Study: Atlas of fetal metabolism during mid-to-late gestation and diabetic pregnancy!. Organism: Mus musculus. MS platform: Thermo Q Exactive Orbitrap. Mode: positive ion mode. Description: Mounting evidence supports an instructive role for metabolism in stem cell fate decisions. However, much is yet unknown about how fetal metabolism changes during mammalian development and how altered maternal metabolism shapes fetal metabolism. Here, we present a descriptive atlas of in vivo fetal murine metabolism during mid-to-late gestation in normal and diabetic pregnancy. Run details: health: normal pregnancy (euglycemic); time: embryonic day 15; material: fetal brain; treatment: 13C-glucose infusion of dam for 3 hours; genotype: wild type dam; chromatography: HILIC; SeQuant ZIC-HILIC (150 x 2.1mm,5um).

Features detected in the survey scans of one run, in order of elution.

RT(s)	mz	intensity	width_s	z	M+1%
1022	356.7771	1.5e4	25	-	-
1022	846.6184	1.5e4	32	-	-
1022	280.8272	1.3e4	14	-	-
1022	112.9314	1.3e4	83	-	-
1022	626.7256	1.3e4	35	-	-
1022	808.6626	1.2e4	35	-	-
1022	157.9794	1.2e4	73	-	-
1022	302.8092	1.1e4	14	-	-
1022	187.0728	1.1e4	17	-	-
1022	176.9054	1.0e4	14	-	-
1022	708.7061	1.0e4	42	-	-
1022	703.6712	9.9e3	35	-	-
1022	249.9462	9.5e3	28	-	-
1022	332.1614	9.1e3	48	-	-
1022	884.5710	8.4e3	21	-	-
1022	906.6188	7.7e3	14	-	-
1022	664.6793	7.1e3	42	-	-
1025	238.8752	1.9e5	21	-	-
1025	314.7867	1.9e5	21	-	-
1025	140.9174	1.3e5	21	-	-
1025	438.7874	1.1e5	25	-	-
1025	243.9802	9.7e4	42	-	-
1025	622.7256	9.5e4	28	1	10
1025	180.8712	9.2e4	21	-	-
1025	476.7433	8.6e4	21	-	-
1025	234.8395	8.3e4	21	-	-
1025	378.7849	7.6e4	21	-	-
1025	638.6993	7.2e4	21	-	-
1025	398.7692	6.2e4	28	-	-
1025	316.7848	6.1e4	21	-	-
1025	538.7435	6.0e4	25	-	-
1025	660.6813	5.7e4	28	1	27
1025	198.9226	5.5e4	65	-	-
1025	136.0215	4.6e4	174	-	-
1025	440.7854	4.5e4	17	-	-
1025	354.7791	4.4e4	25	-	-
1025	240.8733	4.4e4	21	-	-
1025	94.9054	4.0e4	21	-	-
1025	232.0400	3.9e4	62	-	-
1025	640.6979	3.7e4	21	1	35
1025	414.7432	3.6e4	25	-	-
1025	94.9400	3.6e4	21	-	-
1025	760.6373	3.5e4	21	1	36
1025	478.7413	3.4e4	17	-	-
1025	722.6808	3.3e4	21	-	-
1025	172.9192	3.1e4	73	-	-
1025	540.7417	3.1e4	17	-	-
1025	137.9802	2.9e4	90	-	-
1025	738.6543	2.8e4	14	-	-
1025	676.6549	2.6e4	21	-	-
1025	212.1293	2.5e4	48	-	-
1025	400.7671	2.4e4	31	-	-
1025	822.6374	2.4e4	24	-	-
1025	860.5931	2.2e4	21	-	-
1025	424.8112	2.2e4	28	-	-
1025	94.9332	2.2e4	14	-	-
1025	94.9207	2.2e4	17	-	-
1025	576.6994	2.1e4	21	-	-
1025	370.7532	2.1e4	21	-	-
1025	98.9262	1.9e4	25	-	-
1025	724.6799	1.8e4	24	-	-
1025	160.8806	1.8e4	31	-	-
1025	782.6181	1.7e4	42	-	-
1025	824.6372	1.6e4	21	-	-
1025	946.5745	1.6e4	24	-	-
1025	725.6850	1.6e4	32	-	-
1025	290.0040	1.5e4	59	-	-
1025	416.7411	1.5e4	17	-	-
1025	678.6535	1.5e4	28	-	-
1025	498.7255	1.4e4	28	-	-
1025	862.5924	1.4e4	21	-	-
1025	578.6970	1.4e4	17	-	-
1025	692.6810	1.4e4	17	-	-
1025	742.6573	1.4e4	21	-	-
1025	683.6939	1.4e4	45	-	-
1025	838.6105	1.3e4	14	-	-
1025	94.9180	1.3e4	20	-	-
1025	198.8983	1.3e4	21	-	-
1025	598.6809	1.3e4	24	-	-
1025	160.8735	1.3e4	20	-	-
1025	245.9786	1.3e4	42	-	-
1025	734.6707	1.3e4	21	-	-
1025	652.6937	1.3e4	38	-	-
1025	684.6931	1.2e4	28	-	-
1025	691.6805	1.2e4	14	-	-
1025	733.6716	1.2e4	32	-	-
1025	81.9883	1.2e4	21	-	-
1025	776.6624	1.1e4	24	-	-
1025	776.6109	1.1e4	17	-	-
1025	753.6483	1.1e4	21	-	-
1025	764.6379	1.1e4	35	-	-
1025	882.5745	1.1e4	38	-	-
1025	783.6501	1.0e4	21	-	-
1025	350.0064	1.0e4	25	-	-
1025	698.6356	9.5e3	49	-	-
1025	178.8650	9.3e3	14	-	-
1025	436.7243	9.2e3	49	-	-
1025	220.8637	8.7e3	14	-	-
1025	736.6736	8.1e3	24	-	-
1025	351.1306	7.7e3	83	-	-
1028	153.9576	2.0e4	94	-	-
1028	740.6542	1.6e4	17	-	-
1028	798.5927	1.2e4	52	-	-
1028	792.6361	1.1e4	17	-	-
1028	784.6493	1.1e4	28	-	-
1028	582.7072	1.0e4	59	-	-
1028	702.6711	9.8e3	35	-	-
1028	610.7032	9.8e3	45	-	-
1028	160.9104	7.9e3	20	-	-
1028	603.7158	7.8e3	35	-	-
1032	653.6938	1.3e4	35	-	-
1032	711.6577	1.0e4	14	-	-
1032	89.0690	9.0e3	21	-	-
1032	695.6837	8.2e3	38	-	-
1032	250.0371	7.3e3	52	-	-
1035	94.9553	1.8e4	17	-	-
1035	795.6408	8.7e3	32	-	-
1035	752.6470	6.8e3	21	-	-
1039	630.7327	7.6e3	21	-	-
1039	200.9211	7.1e3	38	-	-
1039	552.7381	6.4e3	21	-	-
1039	142.0054	6.1e3	14	-	-
1042	466.7774	7.2e3	25	-	-
1042	712.7149	7.1e3	18	-	-
1042	148.0966	6.4e3	326	-	-
1042	240.8860	6.2e3	52	-	-
1046	87.0446	4.4e3	31	-	-
1050	212.0809	1.1e4	38	-	-
1053	691.6803	5.6e3	14	-	-
1053	117.1388	4.9e3	187	-	-
1053	592.7245	4.7e3	20	-	-
1053	118.0500	4.7e3	312	-	-
1060	212.1772	4.6e4	42	-	-
1060	776.6109	8.6e3	17	-	-
1060	740.6539	8.5e3	17	-	-
1060	838.6115	7.9e3	14	-	-
1060	118.1205	7.4e3	319	-	-
1060	578.6968	7.1e3	14	-	-
1060	402.7815	7.0e3	35	-	-
1060	250.1558	6.5e3	38	-	-
1060	800.5902	5.1e3	24	-	-
1060	200.1643	5.0e3	127	-	-
1063	418.7554	9.9e3	24	-	-
1063	536.6692	7.9e3	20	-	-
1063	252.8407	5.8e3	21	-	-
1063	280.8438	5.1e3	17	-	-
1063	334.7873	4.8e3	17	-	-
1063	187.0963	4.3e3	190	-	-
1067	254.8645	2.3e4	38	-	-
1067	336.8099	1.9e4	31	-	-
1067	234.8652	1.8e4	24	-	-
1067	290.8316	1.7e4	28	-	-
1067	454.7240	1.2e4	24	-	-
1067	216.9090	1.2e4	69	-	-
1067	374.7749	5.8e3	17	-	-
1067	358.8012	5.7e3	21	-	-
1067	387.9625	5.7e3	20	-	-
1067	228.8852	5.4e3	13	-	-
1067	376.8018	5.2e3	27	-	-
1067	256.8623	5.0e3	20	-	-
1067	99.0557	4.5e3	74	-	-
1067	298.8543	4.3e3	17	-	-
1070	250.8430	2.8e4	34	-	-
1070	332.7882	1.5e4	28	-	-
1070	320.8362	1.4e4	45	-	-
1070	212.8516	1.2e4	31	-	-
1070	372.7775	1.2e4	31	-	-
1070	438.7499	1.2e4	42	-	-
1070	332.8414	1.0e4	31	-	-
1070	520.6936	8.1e3	31	-	-
1070	236.8630	7.7e3	31	-	-
1070	440.7465	6.3e3	21	-	-
1070	151.0864	4.7e3	49	-	-
1070	204.1595	4.3e3	219	-	-
1070	201.1234	4.3e3	41	-	-
1073	194.8768	3.4e4	41	-	-
1073	356.8032	1.4e4	31	-	-
1073	174.8958	1.2e4	38	-	-
1073	250.8964	1.1e4	28	-	-
1073	235.9028	7.3e3	31	-	-
1073	504.7190	6.5e3	24	-	-
1073	276.8558	6.4e3	21	-	-
1073	200.2008	4.5e3	49	-	-
1077	212.1274	3.8e4	56	-	-
1077	152.9200	2.8e4	41	-	-
1077	238.8907	1.8e4	76	-	-
1077	274.8578	1.7e4	35	-	-
1077	316.8147	1.5e4	31	-	-
1077	410.8188	1.1e4	21	-	-
1077	316.8676	8.7e3	18	-	-
1077	220.8894	8.2e3	28	-	-
1077	422.7751	7.5e3	38	-	-
1077	328.8735	7.1e3	18	-	-
1077	154.9178	7.1e3	35	-	-
1077	294.8855	6.0e3	17	-	-
1077	282.8803	5.1e3	34	-	-
1080	234.8696	3.2e4	25	-	-
1080	218.8912	3.0e4	28	-	-
1080	212.1040	2.6e4	78	-	-
1080	258.8839	1.6e4	25	-	-
